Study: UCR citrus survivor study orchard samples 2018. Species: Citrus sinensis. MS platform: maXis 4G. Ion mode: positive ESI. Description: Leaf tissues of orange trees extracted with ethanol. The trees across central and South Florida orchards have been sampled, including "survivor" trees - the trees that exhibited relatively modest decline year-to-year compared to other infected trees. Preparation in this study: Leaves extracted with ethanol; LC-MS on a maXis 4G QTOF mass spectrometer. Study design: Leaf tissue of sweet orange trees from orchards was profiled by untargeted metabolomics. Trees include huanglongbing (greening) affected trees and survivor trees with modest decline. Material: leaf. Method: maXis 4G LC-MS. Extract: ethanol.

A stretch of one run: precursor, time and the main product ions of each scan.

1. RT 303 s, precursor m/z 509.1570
<peaks>
281.0797 | 100
251.0676 | 22
299.0891 | 15
269.0772 | 6
282.0931 | 6
270.0863 | 6
282.0778 | 5
300.0956 | 5
241.0647 | 4
287.0694 | 4
</peaks>

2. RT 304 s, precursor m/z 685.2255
<peaks>
427.1360 | 100
425.1213 | 79
428.1400 | 31
426.1250 | 21
263.0533 | 18
345.0981 | 6
248.0265 | 4
445.1491 | 4
410.0914 | 4
233.0049 | 4
</peaks>

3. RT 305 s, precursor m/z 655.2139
<peaks>
425.1224 | 100
427.1364 | 74
426.1239 | 24
428.1375 | 14
263.0521 | 13
395.0749 | 11
410.0956 | 6
395.1094 | 4
653.3001 | 4
397.1128 | 4
</peaks>

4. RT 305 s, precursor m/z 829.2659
<peaks>
425.1207 | 100
426.1238 | 24
427.1333 | 12
410.0967 | 9
395.0746 | 5
</peaks>

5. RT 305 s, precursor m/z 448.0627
<peaks>
194.0088 | 100
281.0769 | 30
448.0647 | 19
195.0114 | 11
165.9771 | 9
196.0055 | 6
282.0806 | 4
136.0204 | 3
283.0732 | 3
</peaks>

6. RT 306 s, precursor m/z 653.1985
<peaks>
425.1202 | 100
426.1250 | 25
427.1384 | 16
395.1150 | 6
395.0784 | 6
410.1017 | 5
263.0525 | 4
327.1595 | 4
411.1058 | 3
396.1050 | 3
</peaks>

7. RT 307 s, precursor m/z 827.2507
<peaks>
425.1203 | 100
373.1290 | 40
395.1046 | 30
426.1300 | 17
410.0908 | 12
426.1015 | 9
327.0878 | 9
199.0700 | 8
427.1481 | 8
205.1244 | 7
</peaks>

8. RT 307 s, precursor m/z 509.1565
<peaks>
281.0790 | 100
251.0671 | 59
299.0887 | 17
282.0789 | 14
252.0710 | 10
270.0840 | 5
269.0779 | 4
267.0987 | 4
300.0927 | 3
259.0977 | 3
</peaks>

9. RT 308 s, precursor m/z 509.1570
<peaks>
281.0786 | 100
251.0672 | 60
282.0822 | 27
299.0917 | 18
269.0789 | 10
252.0712 | 7
507.2339 | 4
165.0917 | 4
267.1004 | 3
278.1837 | 3
</peaks>

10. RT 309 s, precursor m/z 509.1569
<peaks>
281.0786 | 100
251.0684 | 47
299.0890 | 21
282.0821 | 13
269.0799 | 9
281.0430 | 8
300.0949 | 8
507.2484 | 5
280.1336 | 4
251.1263 | 4
</peaks>

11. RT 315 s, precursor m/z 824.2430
<peaks>
425.1211 | 100
395.0736 | 27
426.1248 | 17
410.0977 | 12
396.0760 | 5
411.1007 | 2
427.1289 | 2
</peaks>

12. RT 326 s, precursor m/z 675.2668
<peaks>
629.2193 | 100
675.2697 | 56
349.1400 | 49
630.2235 | 40
497.1789 | 38
597.1960 | 37
350.1431 | 30
631.2197 | 28
514.1815 | 28
496.1722 | 26
</peaks>

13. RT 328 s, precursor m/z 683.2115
<peaks>
455.1329 | 100
425.0850 | 26
456.1367 | 24
440.1072 | 12
441.1097 | 5
426.0885 | 5
457.1399 | 4
427.0940 | 2
</peaks>

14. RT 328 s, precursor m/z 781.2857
<peaks>
455.1319 | 100
456.1343 | 31
425.0846 | 19
440.1050 | 11
426.0902 | 6
457.1372 | 4
351.2156 | 4
441.1108 | 3
397.0886 | 2
442.1183 | 2
</peaks>

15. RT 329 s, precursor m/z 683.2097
<peaks>
455.1310 | 100
456.1343 | 26
425.0861 | 19
440.1089 | 13
426.0858 | 4
441.1059 | 3
457.1390 | 3
473.1482 | 3
</peaks>

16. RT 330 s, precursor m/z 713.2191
<peaks>
455.1304 | 100
456.1326 | 35
425.0870 | 20
440.1068 | 17
323.1433 | 7
426.0882 | 5
316.0807 | 4
457.1434 | 4
267.0990 | 4
711.3005 | 4
</peaks>

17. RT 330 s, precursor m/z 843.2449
<peaks>
455.1317 | 100
456.1322 | 36
425.0840 | 27
411.1015 | 12
440.1024 | 8
457.1440 | 6
426.0905 | 5
281.0817 | 5
461.1689 | 4
412.1121 | 4
</peaks>

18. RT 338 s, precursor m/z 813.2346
<peaks>
395.1097 | 100
365.0625 | 29
396.1116 | 22
380.0847 | 12
441.1158 | 11
366.0655 | 5
397.1151 | 4
381.0880 | 3
373.1287 | 2
442.1161 | 2
</peaks>

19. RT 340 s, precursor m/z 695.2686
<peaks>
323.1469 | 100
395.1107 | 68
365.0627 | 20
396.1134 | 18
324.1507 | 16
380.0866 | 9
366.0641 | 6
397.1147 | 6
325.1546 | 3
321.2056 | 3
</peaks>

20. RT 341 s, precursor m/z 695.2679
<peaks>
323.1475 | 100
395.1100 | 78
365.0624 | 24
396.1140 | 23
324.1490 | 20
441.1185 | 19
380.0875 | 13
397.1127 | 11
321.2027 | 10
437.1963 | 10
</peaks>

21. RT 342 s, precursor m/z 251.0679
<peaks>
251.0675 | 100
201.1664 | 12
166.0849 | 10
238.0578 | 8
84.9622 | 8
137.0258 | 8
184.1005 | 8
190.0159 | 8
230.1499 | 7
161.0354 | 7
</peaks>

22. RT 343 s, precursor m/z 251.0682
<peaks>
251.0680 | 100
182.0437 | 46
226.0495 | 16
239.0943 | 15
162.1374 | 14
107.0564 | 14
181.0453 | 14
201.0265 | 13
123.0792 | 11
147.1185 | 11
</peaks>

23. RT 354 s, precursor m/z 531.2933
<peaks>
531.2934 | 100
367.2461 | 25
259.0966 | 13
462.0828 | 7
479.0804 | 7
497.0957 | 6
257.1494 | 6
368.2509 | 6
339.0603 | 5
529.3015 | 5
</peaks>

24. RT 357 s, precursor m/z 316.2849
<peaks>
316.2892 | 100
286.0708 | 59
258.0811 | 35
298.2798 | 34
135.0842 | 33
241.1415 | 25
259.0916 | 21
194.0578 | 21
269.1436 | 20
163.0625 | 18
</peaks>

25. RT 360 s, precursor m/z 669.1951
<peaks>
411.1059 | 100
438.1973 | 24
437.1953 | 23
412.1091 | 22
345.2387 | 3
381.0558 | 3
601.2347 | 3
119.0849 | 3
389.1214 | 3
439.1939 | 3
</peaks>

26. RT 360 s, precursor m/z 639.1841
<peaks>
411.1051 | 100
412.1091 | 15
381.0965 | 12
437.1968 | 8
434.1897 | 5
434.6816 | 4
381.0591 | 4
413.1135 | 3
438.2085 | 3
396.0882 | 3
</peaks>

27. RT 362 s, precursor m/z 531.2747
<peaks>
119.0854 | 100
133.0645 | 13
120.0886 | 13
531.2722 | 10
263.1297 | 5
397.2072 | 4
135.0793 | 3
116.0695 | 2
91.0534 | 2
</peaks>

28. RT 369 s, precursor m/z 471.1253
<peaks>
471.1286 | 100
358.1643 | 94
358.6667 | 22
229.0824 | 21
165.0530 | 20
245.1144 | 15
304.2649 | 14
156.0358 | 11
189.0520 | 6
239.0538 | 6
</peaks>

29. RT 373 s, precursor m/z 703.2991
<peaks>
703.2987 | 100
700.3616 | 45
497.1836 | 28
658.2650 | 18
699.3560 | 16
483.1634 | 16
657.2585 | 15
317.1706 | 14
498.1868 | 12
701.3659 | 11
</peaks>

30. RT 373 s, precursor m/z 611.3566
<peaks>
317.1728 | 100
318.1763 | 21
350.1423 | 15
349.1445 | 10
303.0853 | 6
381.1025 | 6
351.0916 | 4
385.6647 | 3
351.1453 | 3
358.1611 | 3
</peaks>

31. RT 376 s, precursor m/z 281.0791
<peaks>
281.0796 | 100
246.0427 | 14
101.0939 | 13
244.0282 | 13
259.1451 | 12
273.1280 | 12
245.2300 | 11
200.1073 | 11
208.0278 | 11
206.0930 | 10
</peaks>

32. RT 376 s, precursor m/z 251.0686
<peaks>
251.0667 | 100
222.0481 | 11
228.1077 | 11
199.0073 | 10
229.0777 | 10
159.1170 | 9
111.0819 | 9
83.0873 | 8
95.0511 | 8
229.1961 | 8
</peaks>

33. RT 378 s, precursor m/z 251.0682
<peaks>
251.0711 | 100
195.0686 | 12
159.1156 | 10
84.0146 | 9
201.7884 | 9
123.1205 | 7
184.9871 | 7
226.9634 | 6
199.1499 | 6
191.1784 | 6
</peaks>

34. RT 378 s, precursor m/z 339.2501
<peaks>
339.2517 | 100
337.1028 | 62
310.0725 | 34
254.0784 | 17
291.1993 | 15
337.2364 | 15
313.0777 | 14
337.1656 | 14
171.0750 | 13
149.0999 | 13
</peaks>

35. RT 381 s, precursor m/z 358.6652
<peaks>
358.6638 | 100
277.1363 | 37
131.0007 | 20
293.0510 | 18
298.0786 | 17
191.0246 | 17
156.0343 | 16
326.0761 | 15
311.0631 | 13
149.0126 | 12
</peaks>

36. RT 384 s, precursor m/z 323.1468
<peaks>
323.1463 | 100
281.0814 | 55
282.0827 | 11
299.0934 | 10
241.0505 | 9
239.0706 | 6
121.1080 | 6
203.0327 | 5
321.1569 | 4
129.0693 | 4
</peaks>

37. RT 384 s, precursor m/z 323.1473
<peaks>
323.1475 | 100
281.0780 | 48
299.0930 | 15
241.0522 | 13
282.0795 | 11
239.0746 | 10
271.1015 | 9
255.0593 | 8
290.0771 | 8
297.1157 | 8
</peaks>

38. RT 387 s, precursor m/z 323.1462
<peaks>
323.1474 | 100
281.0792 | 66
255.0636 | 13
239.0728 | 11
241.0495 | 11
282.0855 | 10
299.0878 | 7
321.1412 | 7
225.0913 | 6
283.0858 | 6
</peaks>

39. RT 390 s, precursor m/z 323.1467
<peaks>
323.1449 | 100
281.0832 | 38
321.2044 | 38
294.0760 | 22
241.0491 | 10
239.0722 | 8
211.0721 | 7
263.0662 | 7
282.0854 | 7
109.1029 | 7
</peaks>

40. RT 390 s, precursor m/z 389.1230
<peaks>
389.1257 | 100
359.0749 | 44
349.1406 | 16
374.0983 | 14
331.0808 | 8
341.0605 | 7
197.0082 | 7
162.0526 | 7
360.0775 | 6
356.0908 | 5
</peaks>

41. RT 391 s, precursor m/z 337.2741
<peaks>
337.2763 | 100
149.1308 | 15
93.0704 | 12
97.1023 | 11
206.0916 | 10
299.1272 | 9
335.2123 | 9
335.2640 | 8
194.1974 | 8
81.0670 | 8
</peaks>

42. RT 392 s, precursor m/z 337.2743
<peaks>
337.2746 | 100
335.2165 | 36
315.1078 | 34
247.2044 | 26
310.0646 | 20
159.1121 | 16
293.1183 | 16
263.1314 | 15
229.0892 | 15
95.0850 | 14
</peaks>

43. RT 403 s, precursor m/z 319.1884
<peaks>
319.1854 | 100
281.0767 | 20
194.0486 | 15
269.1402 | 13
317.1701 | 11
149.0222 | 10
200.0458 | 7
135.0733 | 7
163.0435 | 7
290.0973 | 7
</peaks>

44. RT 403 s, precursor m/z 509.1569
<peaks>
281.0805 | 100
251.0669 | 63
269.2082 | 38
299.0855 | 27
282.0857 | 24
252.0732 | 23
489.3215 | 17
165.0891 | 15
269.0815 | 13
360.1179 | 10
</peaks>

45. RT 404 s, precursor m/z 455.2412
<peaks>
455.2433 | 100
229.0858 | 17
291.1937 | 13
453.2065 | 4
187.0352 | 4
175.0401 | 4
434.1788 | 4
156.0460 | 3
208.0625 | 3
327.1659 | 3
</peaks>

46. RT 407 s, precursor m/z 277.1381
<peaks>
277.1382 | 100
156.0360 | 40
131.0018 | 28
149.0113 | 10
112.9907 | 7
177.0063 | 7
147.0305 | 6
158.9967 | 5
93.0692 | 5
191.0226 | 4
</peaks>

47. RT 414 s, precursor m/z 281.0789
<peaks>
281.0765 | 100
279.2361 | 10
209.1505 | 8
269.1471 | 7
91.0568 | 7
98.9782 | 7
279.1272 | 7
229.0858 | 7
137.1307 | 6
201.0397 | 6
</peaks>

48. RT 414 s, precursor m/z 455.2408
<peaks>
455.2405 | 100
229.0878 | 16
291.1925 | 15
187.0385 | 7
452.3518 | 5
104.1071 | 4
453.3569 | 3
282.2808 | 3
86.0977 | 3
292.1980 | 2
</peaks>

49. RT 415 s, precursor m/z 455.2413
<peaks>
455.2434 | 100
453.3527 | 24
282.2765 | 21
452.3491 | 21
229.0890 | 18
104.1081 | 13
291.1983 | 10
184.0725 | 9
412.1136 | 7
214.0652 | 7
</peaks>

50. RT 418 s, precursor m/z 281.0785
<peaks>
281.0785 | 100
95.0844 | 13
109.1056 | 12
123.1148 | 11
81.0730 | 11
273.0967 | 11
165.9980 | 10
133.1019 | 9
279.2293 | 9
86.0951 | 9
</peaks>

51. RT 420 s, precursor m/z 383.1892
<peaks>
383.1902 | 100
313.1464 | 56
361.1979 | 20
257.0831 | 15
245.0824 | 13
314.1501 | 12
361.7026 | 11
381.1840 | 9
109.1009 | 8
229.0862 | 8
</peaks>

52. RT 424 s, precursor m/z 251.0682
<peaks>
251.0705 | 100
123.1172 | 16
135.1178 | 15
248.1559 | 13
171.9460 | 13
85.1016 | 12
195.0636 | 12
201.0008 | 12
180.0842 | 11
221.0736 | 11
</peaks>

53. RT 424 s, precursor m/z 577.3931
<peaks>
577.3931 | 100
349.1427 | 12
350.1405 | 2
321.1501 | 2
323.1460 | 2
345.2450 | 2
346.2487 | 1
331.0598 | 1
204.1834 | 1
271.0613 | 1
</peaks>

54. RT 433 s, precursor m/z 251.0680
<peaks>
251.0694 | 100
182.0699 | 13
233.1626 | 11
163.0756 | 10
123.0128 | 9
200.0795 | 9
93.0758 | 9
196.0699 | 9
210.0230 | 8
160.0741 | 8
</peaks>

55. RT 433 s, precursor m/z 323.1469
<peaks>
323.1486 | 100
281.0799 | 78
241.0506 | 19
299.0945 | 12
282.0821 | 10
297.1153 | 8
239.0705 | 7
227.0720 | 7
271.1010 | 7
211.0737 | 6
</peaks>

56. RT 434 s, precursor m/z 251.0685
<peaks>
251.0697 | 100
233.0419 | 6
168.1050 | 6
177.0396 | 6
186.0661 | 6
195.0621 | 5
148.0863 | 5
249.0605 | 5
228.9655 | 5
197.1151 | 5
</peaks>

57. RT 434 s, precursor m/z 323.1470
<peaks>
281.0802 | 100
323.1475 | 66
297.1097 | 14
241.0458 | 9
285.1079 | 8
299.0867 | 7
255.0664 | 7
283.0911 | 7
211.0785 | 7
239.0705 | 5
</peaks>

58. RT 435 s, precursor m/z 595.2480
<peaks>
595.2473 | 100
282.9778 | 15
361.0974 | 14
592.4155 | 13
164.9849 | 11
349.1429 | 10
123.0398 | 10
182.9951 | 9
369.2317 | 8
593.4310 | 8
</peaks>

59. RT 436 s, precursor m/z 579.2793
<peaks>
349.1416 | 100
579.2770 | 93
353.2619 | 60
345.0952 | 34
350.1403 | 26
354.2716 | 18
303.1961 | 11
321.1499 | 11
330.0709 | 10
341.0460 | 9
</peaks>

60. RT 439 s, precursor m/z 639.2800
<peaks>
639.2779 | 100
449.1962 | 11
625.2564 | 10
636.4419 | 9
595.2449 | 7
411.1031 | 7
624.2629 | 6
565.2373 | 6
637.4398 | 5
477.1861 | 5
</peaks>
